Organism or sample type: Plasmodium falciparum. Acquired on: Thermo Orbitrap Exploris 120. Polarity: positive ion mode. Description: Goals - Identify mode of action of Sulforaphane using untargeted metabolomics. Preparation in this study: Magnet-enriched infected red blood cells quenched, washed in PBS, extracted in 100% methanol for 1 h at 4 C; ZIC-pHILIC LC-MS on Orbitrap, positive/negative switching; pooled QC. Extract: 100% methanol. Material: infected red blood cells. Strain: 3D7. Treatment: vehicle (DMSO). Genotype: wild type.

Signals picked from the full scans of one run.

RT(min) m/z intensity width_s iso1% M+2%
8.39 515.224 4.9e5 11 - -
8.39 537.788 4.3e5 13 - -
8.39 99.091 3.9e5 29 - -
8.39 166.086 3.6e5 7 - -
8.40 1034.103 6.2e5 23 - -
8.42 499.244 1.1e6 15 - -
8.42 855.476 9.6e5 5 - -
8.42 758.222 5.8e5 9 - -
8.42 855.726 5.3e5 16 - -
8.42 699.257 3.4e5 13 - -
8.43 465.274 1.8e6 30 29 -
8.43 239.084 1.5e6 10 - -
8.43 845.343 4.8e5 11 - -
8.43 327.170 4.7e5 22 - -
8.43 239.186 4.2e5 10 - -
8.43 350.186 4.1e5 15 - -
8.43 438.714 3.6e5 10 - -
8.45 976.387 1.1e6 13 - -
8.45 760.312 8.8e5 10 75 -
8.45 239.068 8.3e5 4 - -
8.45 684.382 6.2e5 14 - -
8.45 243.106 5.6e5 27 - -
8.45 739.282 5.6e5 16 - -
8.45 229.182 3.5e5 9 - -
8.45 818.367 3.2e5 7 - -
8.46 239.091 2.0e6 6 - -
8.46 261.145 1.6e6 17 - -
8.46 855.349 5.4e5 9 - -
8.46 477.162 4.2e5 6 - -
8.46 820.847 3.6e5 6 - -
8.48 738.289 1.1e6 10 - -
8.48 760.758 9.2e5 16 - -
8.48 456.353 5.9e5 131 - -
8.48 964.894 5.2e5 9 - -
8.48 1026.715 3.5e5 9 - -
8.49 975.385 1.8e6 20 - -
8.49 400.175 7.7e5 12 - -
8.49 538.119 3.6e5 9 - -
8.49 698.526 3.4e5 12 - -
8.49 149.128 2.6e5 5 - -
8.51 688.293 2.5e6 15 25 -
8.51 342.169 1.8e6 11 16 -
8.51 104.071 1.1e6 8 - -
8.51 248.149 1.1e6 12 - -
8.51 162.076 9.9e5 13 - -
8.51 289.158 9.9e5 12 - -
8.51 906.894 6.6e5 8 59 -
8.51 787.845 6.3e5 6 64 -
8.51 939.897 5.9e5 7 - -
8.51 239.132 5.3e5 5 - -
8.51 1025.943 4.9e5 10 97 -
8.51 701.318 4.3e5 13 - -
8.51 300.278 3.8e5 8 - -
8.51 348.170 2.8e5 9 - -
8.52 760.424 9.8e5 5 - -
8.52 511.761 8.4e5 5 61 -
8.52 472.357 6.3e5 16 - -
8.52 225.131 5.2e5 46 - -
8.52 356.185 4.8e5 13 - -
8.52 977.383 3.8e5 10 - -
8.52 453.193 3.8e5 18 - -
8.52 507.187 3.3e5 11 - -
8.52 566.428 3.1e5 20 - -
8.52 788.544 3.0e5 90 - -
8.54 499.187 1.7e6 13 - -
8.54 230.248 1.5e6 33 - -
8.54 462.349 1.3e6 6 - -
8.54 455.217 7.6e5 9 - -
8.54 679.473 5.5e5 228 - -
8.54 999.688 5.3e5 15 42 -
8.54 213.094 5.0e5 10 - -
8.54 343.234 3.6e5 18 - -
8.54 331.255 3.0e5 8 - -
8.54 469.339 2.8e5 41 - -
8.54 526.432 2.3e5 9 - -
8.56 372.197 8.4e5 7 - -
8.56 855.602 5.5e5 5 - -
8.56 213.178 3.5e5 10 - -
8.56 124.087 2.7e5 52 - -
8.57 556.265 1.6e6 11 29 -
8.57 684.581 7.7e5 7 - -
8.57 463.219 6.7e5 16 - -
8.57 855.225 5.0e5 20 - -
8.57 948.373 4.1e5 5 - -
8.57 372.206 3.0e5 8 - -
8.59 622.287 2.2e6 13 32 -
8.59 261.088 2.2e6 20 - -
8.59 102.128 1.0e6 62 - -
8.59 425.207 8.1e5 15 - -
8.59 269.088 6.9e5 13 - -
8.59 327.206 6.3e5 10 - -
8.59 536.250 5.4e5 9 - -
8.59 118.089 4.9e5 9 - -
8.59 280.139 4.5e5 16 - -
8.59 355.223 3.8e5 65 - -
8.59 279.093 2.8e5 85 - -
8.59 740.522 2.7e5 48 - -
8.60 710.275 7.9e5 6 26 -
8.60 277.062 7.7e5 18 - -
8.60 645.366 4.8e5 10 - -
